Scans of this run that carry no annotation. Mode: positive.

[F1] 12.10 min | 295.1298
100.9581 10
109.1082 9
136.0226 16
149.0142 18
150.0239 10
151.0313 15
168.9578 12
205.0770 16
263.1612 10
295.1298 100

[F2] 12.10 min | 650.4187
252.2671 18
264.2685 38
282.2796 18
322.2685 36
350.2706 23
350.3096 31
507.4737 33
632.6308 36
647.4636 14
650.4209 100

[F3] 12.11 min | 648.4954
252.2671 59
264.2668 100
322.2748 64
337.2786 66
507.4718 52
508.4760 54
632.6310 69
645.0348 55
645.4410 61
646.4838 57

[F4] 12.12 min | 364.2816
112.0513 17
112.0739 8
119.0867 11
173.1157 15
178.1094 11
213.1270 9
276.2303 12
280.1938 10
352.1579 9
364.2813 100

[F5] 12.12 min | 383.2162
116.0538 38
158.9594 8
172.1158 95
173.1180 11
174.1091 20
185.9467 8
197.9868 8
313.2069 8
377.2577 8
383.2145 100

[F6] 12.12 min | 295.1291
93.0748 12
107.0867 12
129.1282 11
139.1578 11
149.0169 17
150.0242 17
183.0048 16
183.1135 10
266.2567 10
295.1293 100

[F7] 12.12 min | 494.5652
135.1236 9
136.1101 7
274.1669 7
298.9533 8
325.2750 7
458.2900 10
479.4956 9
491.3695 8
491.4181 7
494.5634 100

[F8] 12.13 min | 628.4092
251.1148 8
283.0929 8
333.2558 8
352.9015 8
384.2242 9
433.2328 7
452.2517 8
563.8276 8
626.6854 8
628.4030 100

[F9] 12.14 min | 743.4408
116.0533 8
172.1161 47
173.1168 6
174.1105 3
184.0727 3
383.2166 100
384.2186 26
385.2110 10
386.2136 3
743.4399 3

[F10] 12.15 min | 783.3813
116.0527 18
156.1381 74
172.1149 41
184.0733 45
383.2148 29
423.1548 100
424.1554 17
425.1540 34
473.0996 16
783.3828 67

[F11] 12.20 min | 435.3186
157.0986 11
158.0998 11
165.0649 7
193.1497 7
207.1035 7
332.7471 7
345.2093 8
356.2065 7
433.3278 11
435.3164 100

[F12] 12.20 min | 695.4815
116.0520 18
118.0918 6
172.1171 44
335.2571 29
336.2636 14
383.2167 100
384.2174 20
385.2082 6
386.2122 7
692.4841 7

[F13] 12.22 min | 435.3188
119.0280 11
157.0984 17
217.0995 8
263.1773 9
339.2150 9
346.2121 9
364.2345 9
394.3034 9
419.3486 8
435.3185 100

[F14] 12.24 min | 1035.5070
399.2114 100
400.2141 22
401.2081 13
1035.5134 2

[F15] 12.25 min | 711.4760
156.1378 5
243.0636 5
335.2512 5
398.2254 3
399.2106 100
399.3611 3
400.2136 25
401.2081 16
402.2151 3
709.3895 3

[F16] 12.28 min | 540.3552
130.1591 17
131.9315 15
296.9022 16
309.1902 18
373.7517 18
416.2364 16
498.3907 17
537.4940 16
538.5301 23
540.3569 100

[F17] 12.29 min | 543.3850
231.2273 9
267.1698 9
335.2530 9
408.9076 9
540.3603 9
540.5350 12
540.8558 17
541.3562 27
541.4474 10
543.3856 100

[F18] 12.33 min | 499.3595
107.0845 12
268.7857 8
441.2514 9
455.3121 9
479.2897 9
496.3354 11
496.5610 12
496.8253 13
497.2273 8
499.3571 100

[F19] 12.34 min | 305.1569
162.8773 10
193.0943 14
245.1894 11
260.1767 10
263.1674 14
275.0901 9
284.9138 11
303.1312 12
303.2108 10
305.1584 100

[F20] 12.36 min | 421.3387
140.0710 7
146.9864 8
167.9967 11
199.1364 8
234.1416 7
295.1898 9
313.2041 12
331.2142 11
419.2916 16
421.3403 100

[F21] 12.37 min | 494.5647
116.0504 5
133.0976 5
140.1455 10
177.1278 7
186.1419 5
217.1043 8
376.3841 5
492.3195 7
492.4110 7
494.5627 100

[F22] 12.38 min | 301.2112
125.0983 8
126.1042 10
215.1363 10
257.2733 8
258.2512 28
259.2485 9
276.2552 11
283.2668 10
284.1317 9
301.2115 100

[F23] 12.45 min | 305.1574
115.0365 8
218.9243 9
222.1221 7
271.0386 9
280.9705 7
285.2332 10
289.2086 9
303.1556 9
303.2907 7
305.1567 100

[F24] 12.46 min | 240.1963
139.1132 11
156.8910 9
158.1098 12
166.9923 13
181.1586 11
199.1871 9
201.8729 12
220.9076 11
222.1636 18
240.1968 100

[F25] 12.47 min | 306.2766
134.9964 37
195.1741 59
235.0868 56
261.2566 40
301.1215 46
304.2307 72
306.2735 100

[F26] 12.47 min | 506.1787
150.9677 11
238.0744 11
270.9633 10
439.1555 12
439.2223 10
465.2736 13
489.2981 13
503.4286 12
504.4598 14
506.1795 100

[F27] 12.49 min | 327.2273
97.1034 6
143.1155 7
265.2510 6
266.2549 10
283.2549 8
285.2825 9
309.2743 7
310.3161 8
311.2971 11
327.2273 100

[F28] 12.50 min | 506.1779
136.1155 9
181.1982 9
207.0923 8
354.1773 8
464.2567 11
464.3553 8
467.1298 8
503.4233 12
504.4516 12
506.1799 100

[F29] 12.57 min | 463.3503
116.0526 10
172.1241 10
177.0856 8
183.0246 8
194.0968 8
315.7974 9
399.1921 10
405.3461 8
461.3922 9
463.3484 100

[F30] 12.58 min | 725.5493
116.0535 22
167.9933 11
172.1132 26
399.1918 38
400.2005 21
401.1826 13
542.4875 32
544.5081 16
666.4909 13
725.5470 100

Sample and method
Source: Streptococcus gordonii
Acquired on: maXis
Preparation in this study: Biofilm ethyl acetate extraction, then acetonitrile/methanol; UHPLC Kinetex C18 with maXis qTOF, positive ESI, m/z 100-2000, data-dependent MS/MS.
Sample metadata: material: biofilm extract
Data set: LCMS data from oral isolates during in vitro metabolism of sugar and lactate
